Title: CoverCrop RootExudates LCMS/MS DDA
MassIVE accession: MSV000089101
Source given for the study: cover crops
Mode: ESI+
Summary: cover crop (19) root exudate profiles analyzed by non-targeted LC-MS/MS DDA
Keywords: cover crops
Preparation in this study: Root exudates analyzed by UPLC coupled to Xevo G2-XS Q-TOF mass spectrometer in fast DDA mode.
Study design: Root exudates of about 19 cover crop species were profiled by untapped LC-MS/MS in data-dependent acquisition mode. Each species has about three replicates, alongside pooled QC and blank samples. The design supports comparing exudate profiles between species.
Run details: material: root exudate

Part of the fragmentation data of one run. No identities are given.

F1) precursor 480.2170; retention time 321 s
strong (>30%): 207.067 265.108 266.111
medium (5-30%): 93.071 149.016 149.027 189.055 265.121 288.150 413.164

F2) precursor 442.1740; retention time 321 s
strong (>30%): 107.052 114.091 213.097 225.092 229.068 256.193
medium (5-30%): 114.100 352.254 370.255 370.271

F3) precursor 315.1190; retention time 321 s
strong (>30%): 212.109
medium (5-30%): 107.053 107.062 197.091 209.112
weak (<5%): 112.116 213.110 234.146

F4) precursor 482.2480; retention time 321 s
strong (>30%): 84.081 144.100 288.142 288.157
medium (5-30%): 84.087 187.061 240.085 270.134 289.150 408.200

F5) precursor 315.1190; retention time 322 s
strong (>30%): 212.108
medium (5-30%): 107.058 107.065 209.109 213.111
weak (<5%): 197.092 217.139

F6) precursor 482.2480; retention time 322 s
strong (>30%): 84.081 144.100 288.144 408.213
medium (5-30%): 144.107 211.155 252.138 270.130 464.220 465.244

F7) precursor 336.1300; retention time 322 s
strong (>30%): 119.049
medium (5-30%): 91.055 107.050 120.052 213.089 213.099

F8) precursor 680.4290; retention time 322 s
strong (>30%): 89.060 133.084 133.092 663.415 663.434 664.418
medium (5-30%): 177.109 177.122 265.166 482.585

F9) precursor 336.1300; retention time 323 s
strong (>30%): 119.051
medium (5-30%): 91.057 107.050 120.053 213.090 213.099

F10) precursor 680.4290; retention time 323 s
strong (>30%): 133.086 177.112 663.422
medium (5-30%): 89.060 133.093 221.138 327.207 457.154 664.400 664.430

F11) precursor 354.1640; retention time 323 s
strong (>30%): 114.087 198.939 221.100 236.171 241.058 254.090 272.134 273.151 273.174 337.149

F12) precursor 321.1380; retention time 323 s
strong (>30%): 106.030 239.090 263.139 286.213 303.157
medium (5-30%): 122.110 123.056 147.047 166.013 239.153

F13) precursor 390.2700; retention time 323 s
strong (>30%): 114.093 227.182 245.194 264.194 308.124
medium (5-30%): 100.116 112.116 207.075 372.224 373.160

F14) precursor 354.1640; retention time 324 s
strong (>30%): 95.089 146.040 149.096 162.135 195.087 196.204 206.091 236.169 255.086 273.163

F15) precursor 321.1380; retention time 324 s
strong (>30%): 123.058 192.072 211.093 221.122 223.132 239.095 263.123 263.136 303.153 303.163

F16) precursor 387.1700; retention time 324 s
strong (>30%): 112.112 225.082 264.131 288.157 346.178
medium (5-30%): 83.092 199.150 289.152 344.220 356.246

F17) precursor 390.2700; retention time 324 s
strong (>30%): 112.110 149.023 390.271
medium (5-30%): 114.097 229.046 264.196 290.172 318.187 373.199 382.971

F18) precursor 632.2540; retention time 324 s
strong (>30%): 144.101 270.134 524.211
medium (5-30%): 97.029 144.109 270.147 288.143 396.198 506.197 525.214

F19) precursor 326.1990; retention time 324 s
strong (>30%): 163.027 245.107
medium (5-30%): 90.027 95.087 100.113 107.086 108.056 114.092 199.148 245.118

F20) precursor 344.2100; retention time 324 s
strong (>30%): 93.076 95.091 114.126 114.133 121.100 175.121 187.116 262.129 273.166 285.178

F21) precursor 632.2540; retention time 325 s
strong (>30%): 97.030 144.103 270.134 396.201 524.217
medium (5-30%): 84.082 288.144 396.217 525.208 525.232

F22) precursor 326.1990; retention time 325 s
strong (>30%): 163.029 245.109
medium (5-30%): 81.075 100.116 114.089 133.101 135.112 139.077 191.113 277.074

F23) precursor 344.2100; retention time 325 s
strong (>30%): 81.070 95.088 112.110 123.119 123.127 152.067 177.065 180.045 263.173 285.181

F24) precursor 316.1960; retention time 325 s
strong (>30%): 131.064 134.091 134.105 151.026 233.129 259.157 270.242 298.223 301.065 302.208

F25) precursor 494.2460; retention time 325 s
strong (>30%): 494.270
weak (<5%): 494.317

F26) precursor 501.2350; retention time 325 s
strong (>30%): 133.035 196.172 265.106 328.713 373.266 472.260 472.764
medium (5-30%): 140.032 305.109 484.240

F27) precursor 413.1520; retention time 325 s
strong (>30%): 105.076 107.091 112.111 119.090 120.038 166.980 211.090 271.037 331.181 396.263

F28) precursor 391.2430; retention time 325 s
strong (>30%): 112.113
medium (5-30%): 113.117 207.073
weak (<5%): 209.157 262.160

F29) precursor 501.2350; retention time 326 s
strong (>30%): 100.121 288.145 289.008 378.173 403.101 449.316 470.279 472.266 479.254
medium (5-30%): 286.248

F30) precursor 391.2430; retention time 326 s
strong (>30%): 112.112
medium (5-30%): 112.121 391.241
weak (<5%): 113.119 149.023 293.125

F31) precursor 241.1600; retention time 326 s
strong (>30%): 98.097 116.108
medium (5-30%): 81.071

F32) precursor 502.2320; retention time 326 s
strong (>30%): 134.100 169.168 207.070 263.185 271.054 312.764 342.138 466.295 472.751 473.253

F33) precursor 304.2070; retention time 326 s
strong (>30%): 205.133
medium (5-30%): 123.056 206.139

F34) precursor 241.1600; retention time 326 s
strong (>30%): 81.070 98.097 116.108
medium (5-30%): 79.058
weak (<5%): 77.040 117.110

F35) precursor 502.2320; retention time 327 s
strong (>30%): 84.081 144.101 241.089 270.136 288.142 288.153 343.152 374.178 402.125 459.236

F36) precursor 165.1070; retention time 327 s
strong (>30%): 83.061
medium (5-30%): 83.069 84.066 121.106 123.079 124.087 139.057
weak (<5%): 140.047

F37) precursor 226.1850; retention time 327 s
strong (>30%): 67.057 109.103 144.140 210.126
medium (5-30%): 70.065 98.963 114.133 196.121 211.124 211.135

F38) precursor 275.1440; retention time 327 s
strong (>30%): 176.071 194.117
medium (5-30%): 148.076 177.073 178.086 193.099 194.125

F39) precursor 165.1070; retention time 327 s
strong (>30%): 83.062
medium (5-30%): 103.058 120.050 163.062
weak (<5%): 83.008 89.038 94.062 117.065 121.081 122.037

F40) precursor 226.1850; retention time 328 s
strong (>30%): 83.086 109.099 144.136 144.143 183.104 210.127 211.138
medium (5-30%): 98.096 139.015 155.084

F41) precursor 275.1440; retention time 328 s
strong (>30%): 176.070 194.118
medium (5-30%): 148.077 176.079 178.086 178.102 193.094 193.106

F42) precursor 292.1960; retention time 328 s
strong (>30%): 274.217
medium (5-30%): 163.136 246.217 246.229 275.218
weak (<5%): 176.143

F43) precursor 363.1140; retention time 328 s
strong (>30%): 157.084 225.198 247.062 305.101
medium (5-30%): 128.109 140.107 225.088 237.197 262.206 281.145

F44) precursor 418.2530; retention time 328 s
strong (>30%): 84.081 144.098 144.106
medium (5-30%): 85.087 127.040 149.026 237.095 288.140 288.150 336.210

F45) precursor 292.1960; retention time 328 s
strong (>30%): 274.218
medium (5-30%): 246.223 247.219 275.221
weak (<5%): 164.150

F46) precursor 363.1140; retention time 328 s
strong (>30%): 157.085 225.198 247.061 305.102
medium (5-30%): 128.109 140.112 157.096 225.090 282.215 306.107

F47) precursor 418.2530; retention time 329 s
strong (>30%): 84.082 144.099 144.108
medium (5-30%): 109.028 109.036 126.096 186.115 288.149 318.216 336.223

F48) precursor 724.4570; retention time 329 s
strong (>30%): 133.086 177.113 707.441 708.457 724.448
medium (5-30%): 89.065 177.124 231.169 284.196 327.207

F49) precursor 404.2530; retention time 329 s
strong (>30%): 304.191 322.200 322.215
medium (5-30%): 194.053 304.204 323.205 363.198
weak (<5%): 121.100 234.117 323.223

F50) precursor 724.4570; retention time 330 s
strong (>30%): 133.087 177.119 707.448 708.454
medium (5-30%): 89.058 176.095 277.162 285.191 328.222 504.343

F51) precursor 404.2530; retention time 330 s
strong (>30%): 322.203
medium (5-30%): 304.194 323.209
weak (<5%): 364.230

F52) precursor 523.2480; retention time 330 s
strong (>30%): 139.121 240.089 263.180 303.206 360.147 423.208 442.159 494.256 494.278 505.350

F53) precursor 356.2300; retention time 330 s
strong (>30%): 274.182
medium (5-30%): 100.116 106.068 146.094 146.106 172.114 271.115 275.178 321.262 325.161

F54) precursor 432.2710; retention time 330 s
strong (>30%): 80.955 114.091 146.101 361.212 387.218 395.202 414.229 414.308 432.267
medium (5-30%): 288.211

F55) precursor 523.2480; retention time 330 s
strong (>30%): 112.115 132.064 211.153 232.102 280.154 352.199 381.103 392.287 462.905 494.294

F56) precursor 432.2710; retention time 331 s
strong (>30%): 126.099 304.084 317.094 361.220 372.184 432.271
medium (5-30%): 185.096 257.128 375.198 397.250

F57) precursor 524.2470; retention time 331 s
strong (>30%): 196.181 275.203 278.205 314.190 369.077 409.173 431.267 464.389 480.239 489.205

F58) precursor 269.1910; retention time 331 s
strong (>30%): 124.113 152.108
medium (5-30%): 79.060 83.088 97.107 100.114 107.085 125.099 142.120 224.204

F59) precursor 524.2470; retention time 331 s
strong (>30%): 83.087 84.052 147.059 286.207 327.159 373.906 476.687 494.765 507.244 507.277

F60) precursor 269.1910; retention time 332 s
strong (>30%): 100.112 124.114 125.100 152.105 152.112
medium (5-30%): 83.085 107.086 124.106 135.087 252.175

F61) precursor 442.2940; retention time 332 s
strong (>30%): 184.167 184.176 228.160 297.253 381.197
medium (5-30%): 112.113 149.028 198.147 228.174 229.054

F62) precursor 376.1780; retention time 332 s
strong (>30%): 83.089 100.110 149.024 149.031 183.125 207.062 213.211 235.102 318.099 319.099

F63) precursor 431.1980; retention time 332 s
strong (>30%): 112.110 178.147 181.091 202.099 215.125 243.116 249.010 332.178 340.171 386.270

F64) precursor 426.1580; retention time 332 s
strong (>30%): 215.128 307.102 337.113 397.131 397.150
medium (5-30%): 187.058 247.081 277.091 277.106 367.129

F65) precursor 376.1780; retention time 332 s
strong (>30%): 126.094 137.099 149.022 149.030 167.081 221.056 277.146 312.194 318.096 358.173

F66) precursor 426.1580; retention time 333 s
strong (>30%): 114.095 247.085 277.090 307.094 307.107 337.112 367.119 397.132
medium (5-30%): 217.065 247.074

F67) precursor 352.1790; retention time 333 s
strong (>30%): 113.124 141.090 178.130 211.142 252.132 270.148 307.171 334.198 352.183
medium (5-30%): 178.101

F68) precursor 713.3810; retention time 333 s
strong (>30%): 291.209 696.343
medium (5-30%): 114.875 213.063 415.168 459.154 569.345 615.191 684.123 709.160

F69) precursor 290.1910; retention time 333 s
strong (>30%): 109.040 126.067
medium (5-30%): 208.144

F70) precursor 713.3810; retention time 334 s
strong (>30%): 254.107 450.264 453.188 461.248 514.352 543.120 583.047 623.816 653.286 696.318

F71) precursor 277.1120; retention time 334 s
strong (>30%): 96.044 178.120 259.213
medium (5-30%): 100.113 142.126 162.126 179.131 180.139 195.095 195.123

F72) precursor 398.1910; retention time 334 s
strong (>30%): 91.060 135.083 175.125 265.239 301.935 302.701 308.186 316.123 341.022 381.231

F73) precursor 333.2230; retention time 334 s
strong (>30%): 151.087 251.175
medium (5-30%): 114.092 123.094 169.097 222.147 233.166 234.157 252.175
weak (<5%): 216.035

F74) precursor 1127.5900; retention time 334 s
strong (>30%): 117.094 391.121 586.215 736.069 785.585 922.647 946.798 990.300 1109.251 1114.095

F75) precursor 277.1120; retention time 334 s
strong (>30%): 96.043 178.123
medium (5-30%): 96.051 126.132 179.127 195.086 201.055 232.203 259.214 259.227

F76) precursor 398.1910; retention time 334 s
strong (>30%): 112.115 135.089 153.147 180.076 254.182 309.195 316.200 318.262 362.238 380.255

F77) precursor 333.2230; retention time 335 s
strong (>30%): 151.088 169.099 251.176
medium (5-30%): 114.090 123.092 152.096 233.160 233.171 252.181

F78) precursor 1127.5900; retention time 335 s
strong (>30%): 297.119 782.654 892.378 941.452 1042.682 1054.790 1085.282 1105.273 1123.767 1126.069

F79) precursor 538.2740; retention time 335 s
strong (>30%): 538.295
weak (<5%): 537.772 537.795 538.344

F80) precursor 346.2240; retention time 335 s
strong (>30%): 116.072 135.082 183.181 268.229 328.253
medium (5-30%): 116.077 174.075 183.169 265.168 328.238

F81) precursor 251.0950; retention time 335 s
strong (>30%): 109.113 119.090 123.089 135.127 150.909 151.089 164.039 222.119 236.107 236.149

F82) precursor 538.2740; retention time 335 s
strong (>30%): 538.295
weak (<5%): 538.345

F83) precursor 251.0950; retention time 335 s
strong (>30%): 81.071 83.055 109.105 117.073 121.031 123.094 127.047 151.089 191.097 236.163

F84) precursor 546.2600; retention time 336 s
strong (>30%): 144.097 205.112 229.072 267.180 288.156 385.655 420.826 452.133 507.251 528.326

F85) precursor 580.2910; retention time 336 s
strong (>30%): 144.101 288.144 536.329 537.330
medium (5-30%): 84.080 231.176 249.189 270.152 288.157 538.288

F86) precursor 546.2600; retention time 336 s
strong (>30%): 288.137 289.147 375.318 385.077 446.342 464.231 516.785 517.195 528.299 530.944

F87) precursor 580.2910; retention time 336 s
strong (>30%): 288.140 288.151 536.324
medium (5-30%): 124.079 144.101 144.110 246.076 249.194 289.148 537.322

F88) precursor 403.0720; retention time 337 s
strong (>30%): 149.024 171.005 207.066 229.046
medium (5-30%): 150.025 230.053

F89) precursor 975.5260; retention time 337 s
strong (>30%): 437.343 455.351 456.356 473.364 474.363
medium (5-30%): 147.067 425.342 631.385 829.449 829.477

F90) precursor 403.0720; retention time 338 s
strong (>30%): 149.024 207.067 229.048
medium (5-30%): 171.005 208.068
weak (<5%): 179.029 321.196

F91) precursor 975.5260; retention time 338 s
strong (>30%): 437.339 455.350 473.365 474.380 830.463
medium (5-30%): 425.335 438.356 631.372 631.402 829.478

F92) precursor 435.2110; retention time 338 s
strong (>30%): 100.076 112.119 163.109 187.156 203.142 245.159 315.164 318.218 389.299 417.200

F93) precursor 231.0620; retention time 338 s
strong (>30%): 125.015 153.046
medium (5-30%): 105.073 109.021 150.128 231.058

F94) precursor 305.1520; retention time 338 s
strong (>30%): 109.109 149.100 154.090 163.114 165.046 201.098 205.139 245.175 288.213 305.151

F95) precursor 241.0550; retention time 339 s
strong (>30%): 152.062 198.068
medium (5-30%): 91.056 107.050 141.073 147.094 169.068 177.069 181.066 195.080

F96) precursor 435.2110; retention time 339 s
strong (>30%): 100.074 147.094 196.174 246.172 306.174 336.226 353.171 435.210
medium (5-30%): 280.173 417.202

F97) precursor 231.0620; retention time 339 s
strong (>30%): 125.015 153.046
medium (5-30%): 109.021

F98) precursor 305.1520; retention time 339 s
strong (>30%): 148.075 159.081 166.093 197.053 198.111 199.127 206.140 223.144 223.180 265.152

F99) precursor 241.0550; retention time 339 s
strong (>30%): 107.048 119.050 129.067 145.069 152.065 159.023 165.074 167.087 170.075 198.072

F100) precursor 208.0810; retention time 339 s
strong (>30%): 84.960 165.069 193.089
medium (5-30%): 84.965 152.064 166.086 167.085 192.078 192.087 194.095
